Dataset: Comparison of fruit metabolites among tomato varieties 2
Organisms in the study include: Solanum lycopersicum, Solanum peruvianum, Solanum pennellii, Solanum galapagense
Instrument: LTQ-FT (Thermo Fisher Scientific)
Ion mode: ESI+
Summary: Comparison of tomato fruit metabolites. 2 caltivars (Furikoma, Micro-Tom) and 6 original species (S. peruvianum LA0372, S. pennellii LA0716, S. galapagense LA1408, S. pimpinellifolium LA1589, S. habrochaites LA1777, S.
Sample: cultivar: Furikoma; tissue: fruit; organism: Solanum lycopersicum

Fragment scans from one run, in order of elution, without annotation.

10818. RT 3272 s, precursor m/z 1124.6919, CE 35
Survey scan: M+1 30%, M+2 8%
    (995.6477, 7)
    (1038.6439, 3)
    (1065.7753, 17)
    (1066.5950, 100)
    (1067.6404, 5)
    (1096.6414, 4)
    (1106.5608, 29)

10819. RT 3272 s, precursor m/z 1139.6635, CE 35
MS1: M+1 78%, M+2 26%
    (1010.5098, 4)
    (1081.5620, 100)
    (1121.6216, 37)

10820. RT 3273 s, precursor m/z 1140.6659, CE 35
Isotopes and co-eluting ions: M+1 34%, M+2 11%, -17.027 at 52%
    (1010.5387, 3)
    (1011.6093, 4)
    (1054.5380, 3)
    (1081.5701, 100)
    (1082.5959, 97)
    (1112.6226, 3)
    (1121.5725, 34)
    (1122.6001, 39)

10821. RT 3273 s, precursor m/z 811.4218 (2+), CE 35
    (665.9131, 6)
    (666.5823, 10)
    (680.3807, 59)
    (681.4771, 4)
    (722.9763, 14)
    (727.8646, 5)
    (736.4711, 23)
    (737.0839, 100)
    (788.4722, 21)
    (793.6970, 14)
    (995.3904, 4)
    (1065.4036, 4)
    (1066.4200, 8)
    (1164.4600, 10)
    (1165.4886, 18)
    (1166.5878, 7)
    (1222.5870, 7)
    (1223.5345, 3)

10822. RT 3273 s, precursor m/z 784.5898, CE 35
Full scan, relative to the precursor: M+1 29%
    (335.3507, 38)
    (414.3154, 35)
    (473.0909, 84)
    (500.6631, 45)
    (502.3173, 40)
    (503.6729, 36)
    (504.5626, 60)
    (506.5205, 48)
    (520.3432, 97)
    (548.6968, 59)
    (559.5906, 100)
    (573.6025, 80)
    (591.7167, 55)
    (619.5104, 50)
    (643.3976, 50)
    (644.1634, 32)
    (690.5268, 37)
    (693.9772, 37)
    (746.2450, 32)
    (761.0236, 38)
    (764.4581, 40)
    (765.9612, 35)

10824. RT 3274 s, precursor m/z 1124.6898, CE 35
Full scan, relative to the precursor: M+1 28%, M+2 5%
    (994.7882, 3)
    (995.6853, 6)
    (1038.6206, 3)
    (1065.6890, 26)
    (1066.5830, 100)
    (1067.6592, 4)
    (1096.6221, 4)
    (1105.8224, 8)
    (1106.6608, 25)

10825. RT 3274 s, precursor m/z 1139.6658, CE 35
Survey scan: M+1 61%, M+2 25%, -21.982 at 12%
    (1010.4734, 3)
    (1081.5450, 100)
    (1082.6268, 3)
    (1121.5879, 39)

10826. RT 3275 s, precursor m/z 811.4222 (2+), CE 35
    (665.9467, 4)
    (666.6453, 9)
    (680.2150, 45)
    (681.0858, 13)
    (722.8807, 12)
    (723.6782, 3)
    (727.8338, 4)
    (736.9501, 100)
    (737.9993, 6)
    (788.4654, 19)
    (793.7398, 7)
    (794.4516, 3)
    (995.5546, 4)
    (1065.4259, 3)
    (1066.5587, 5)
    (1164.4824, 7)
    (1165.5480, 16)
    (1166.5475, 6)
    (1222.5461, 6)

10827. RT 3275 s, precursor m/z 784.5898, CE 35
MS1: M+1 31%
    (313.2913, 25)
    (335.3418, 85)
    (371.4384, 50)
    (408.1726, 30)
    (500.4517, 29)
    (501.2212, 22)
    (502.3524, 55)
    (504.3121, 94)
    (533.5733, 45)
    (536.5102, 36)
    (553.2623, 26)
    (573.4997, 100)
    (597.6284, 19)
    (642.5726, 19)
    (643.4512, 80)
    (735.6479, 18)
    (739.6124, 17)
    (743.5024, 43)
    (760.7111, 23)
    (761.5206, 18)
    (762.9907, 21)
    (766.2521, 46)

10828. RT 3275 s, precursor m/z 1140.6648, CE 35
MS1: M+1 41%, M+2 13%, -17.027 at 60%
    (1011.5042, 4)
    (1081.5114, 29)
    (1082.5403, 100)
    (1121.7821, 16)
    (1122.6072, 37)

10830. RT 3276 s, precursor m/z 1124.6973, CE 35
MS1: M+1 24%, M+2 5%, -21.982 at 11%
    (994.5239, 3)
    (995.5520, 8)
    (1038.6042, 4)
    (1065.7805, 46)
    (1066.6057, 100)
    (1067.5796, 4)
    (1096.5601, 4)
    (1105.7825, 9)
    (1106.6582, 26)

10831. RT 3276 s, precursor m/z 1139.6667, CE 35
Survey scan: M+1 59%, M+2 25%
    (1010.4545, 5)
    (1081.5516, 100)
    (1082.6256, 4)
    (1111.5459, 3)
    (1121.5923, 39)
